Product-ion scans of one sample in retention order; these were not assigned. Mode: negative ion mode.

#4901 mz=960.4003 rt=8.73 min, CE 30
strong (>30%): 212.0869

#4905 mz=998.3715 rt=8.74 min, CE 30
strong (>30%): 764.5319

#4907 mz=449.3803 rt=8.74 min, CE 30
strong (>30%): 281.2487

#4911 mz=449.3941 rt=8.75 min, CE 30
strong (>30%): 281.2488
weak (<5%): 281.3486

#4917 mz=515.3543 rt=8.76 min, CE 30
strong (>30%): 515.3546
medium (5-30%): 365.2449 353.2494 347.2629 279.2337 191.0563

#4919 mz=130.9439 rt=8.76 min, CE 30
strong (>30%): 100.9321

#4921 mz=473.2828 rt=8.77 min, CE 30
strong (>30%): 473.2840
medium (5-30%): 205.1589

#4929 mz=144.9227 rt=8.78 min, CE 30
strong (>30%): 100.9340

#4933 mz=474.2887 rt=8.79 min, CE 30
strong (>30%): 474.2866

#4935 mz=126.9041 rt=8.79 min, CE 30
strong (>30%): 126.9052

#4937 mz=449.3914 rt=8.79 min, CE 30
strong (>30%): 281.2489
medium (5-30%): 167.0109

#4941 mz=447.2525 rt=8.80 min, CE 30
strong (>30%): 279.2332

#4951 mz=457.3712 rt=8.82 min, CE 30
strong (>30%): 457.3704 385.3154
medium (5-30%): 367.3019 313.2581

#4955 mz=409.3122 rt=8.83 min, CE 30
strong (>30%): 409.3113
medium (5-30%): 335.2375

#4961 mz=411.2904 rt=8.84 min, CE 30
strong (>30%): 411.2895 145.0295

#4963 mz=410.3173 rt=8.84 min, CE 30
strong (>30%): 410.3151

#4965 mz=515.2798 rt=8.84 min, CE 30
strong (>30%): 347.2588
medium (5-30%): 279.2341 191.0569 179.0332

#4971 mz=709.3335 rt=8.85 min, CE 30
strong (>30%): 517.2951 349.2740 193.0513

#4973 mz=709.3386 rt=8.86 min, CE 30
strong (>30%): 517.2935 349.2752 279.2332 193.0514 192.0425

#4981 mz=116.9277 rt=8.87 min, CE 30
strong (>30%): 100.9266

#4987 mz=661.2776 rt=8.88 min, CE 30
strong (>30%): 661.2791 433.2337 255.2330 171.0068 152.9958
medium (5-30%): 279.2347

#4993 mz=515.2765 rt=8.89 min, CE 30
strong (>30%): 347.2599
medium (5-30%): 191.0544 179.0372

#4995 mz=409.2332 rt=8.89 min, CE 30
strong (>30%): 409.2365 335.2391
medium (5-30%): 393.2817 353.2500 341.3056

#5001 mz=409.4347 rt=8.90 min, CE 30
strong (>30%): 335.2381
medium (5-30%): 393.2854 353.2481 351.2374

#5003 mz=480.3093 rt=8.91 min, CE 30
strong (>30%): 480.3130 152.9961

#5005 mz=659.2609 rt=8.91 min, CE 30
strong (>30%): 171.0071 152.9949

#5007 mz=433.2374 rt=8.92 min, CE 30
strong (>30%): 152.9953

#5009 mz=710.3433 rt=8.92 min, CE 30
strong (>30%): 710.3401 517.2950 350.2821 349.2748 193.0509

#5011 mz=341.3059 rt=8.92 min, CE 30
strong (>30%): 295.3001

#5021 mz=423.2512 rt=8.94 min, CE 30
strong (>30%): 255.2327

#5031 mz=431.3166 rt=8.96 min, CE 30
strong (>30%): 431.3185 117.0342

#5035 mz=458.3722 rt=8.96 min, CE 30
strong (>30%): 386.3159
medium (5-30%): 382.8271 246.8266

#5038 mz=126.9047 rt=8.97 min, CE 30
strong (>30%): 126.9033

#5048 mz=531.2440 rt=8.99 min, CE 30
strong (>30%): 531.2454

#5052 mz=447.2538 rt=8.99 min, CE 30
strong (>30%): 279.2341

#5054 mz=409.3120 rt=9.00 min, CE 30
strong (>30%): 409.3117
medium (5-30%): 335.2384

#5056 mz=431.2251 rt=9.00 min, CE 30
strong (>30%): 117.0341
medium (5-30%): 161.0243 135.0446
weak (<5%): 389.3081

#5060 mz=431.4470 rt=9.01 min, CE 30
strong (>30%): 117.0342
medium (5-30%): 389.3072 161.0240 135.0451

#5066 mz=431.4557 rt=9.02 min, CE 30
strong (>30%): 117.0342
medium (5-30%): 161.0239
weak (<5%): 389.3065 135.0450

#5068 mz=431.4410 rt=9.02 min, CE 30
strong (>30%): 117.0341
medium (5-30%): 161.0241 135.0444
weak (<5%): 389.3045

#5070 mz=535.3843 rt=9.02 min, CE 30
strong (>30%): 266.0843

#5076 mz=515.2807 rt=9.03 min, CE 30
strong (>30%): 347.2597 191.0558 179.0356
medium (5-30%): 279.2340

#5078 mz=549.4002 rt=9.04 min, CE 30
strong (>30%): 549.5291

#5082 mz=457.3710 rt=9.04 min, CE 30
strong (>30%): 457.3728 385.3154
medium (5-30%): 367.3070 313.2593 295.2470

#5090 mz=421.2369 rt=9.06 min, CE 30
strong (>30%): 185.0228

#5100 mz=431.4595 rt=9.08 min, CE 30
strong (>30%): 117.0343
medium (5-30%): 161.0244 135.0458
weak (<5%): 389.3066

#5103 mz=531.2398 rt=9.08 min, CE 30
strong (>30%): 531.2399
medium (5-30%): 279.6512

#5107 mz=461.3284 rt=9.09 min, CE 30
strong (>30%): 461.3302 446.3050

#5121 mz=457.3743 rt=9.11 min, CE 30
strong (>30%): 457.3731 385.3128
medium (5-30%): 313.2593

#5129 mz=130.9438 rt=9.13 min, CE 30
strong (>30%): 100.9332

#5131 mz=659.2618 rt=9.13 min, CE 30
strong (>30%): 423.2582 171.0070 152.9963
medium (5-30%): 390.9879 213.9433

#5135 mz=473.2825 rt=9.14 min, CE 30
strong (>30%): 473.2838

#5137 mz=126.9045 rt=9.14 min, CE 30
strong (>30%): 126.9046

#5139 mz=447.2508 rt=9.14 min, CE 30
strong (>30%): 279.2339

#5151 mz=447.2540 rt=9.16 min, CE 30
strong (>30%): 279.2322

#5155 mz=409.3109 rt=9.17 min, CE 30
strong (>30%): 409.3122

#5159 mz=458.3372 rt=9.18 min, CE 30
strong (>30%): 458.3359 386.3167
medium (5-30%): 117.0345

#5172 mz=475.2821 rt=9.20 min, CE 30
strong (>30%): 307.2634

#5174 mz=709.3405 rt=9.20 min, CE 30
strong (>30%): 517.2980 349.2780
medium (5-30%): 347.2613

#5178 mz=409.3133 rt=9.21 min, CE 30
strong (>30%): 409.3125
weak (<5%): 335.2434

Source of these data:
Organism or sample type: Ipomoea batatas
MS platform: Shimadzu LCMS-9030
Preparation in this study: Leaves ground in liquid nitrogen, extracted with 80% ice-cold methanol, sonicated, centrifuged, filtered (0.22 µm). Reversed-phase C18 UHPLC, Shimadzu LCMS-9030 qTOF, negative mode.
Strain: Jane
Extract: 80% methanol
Material: leaves
Method: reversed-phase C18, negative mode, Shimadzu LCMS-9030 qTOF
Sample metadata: number: 1
Project: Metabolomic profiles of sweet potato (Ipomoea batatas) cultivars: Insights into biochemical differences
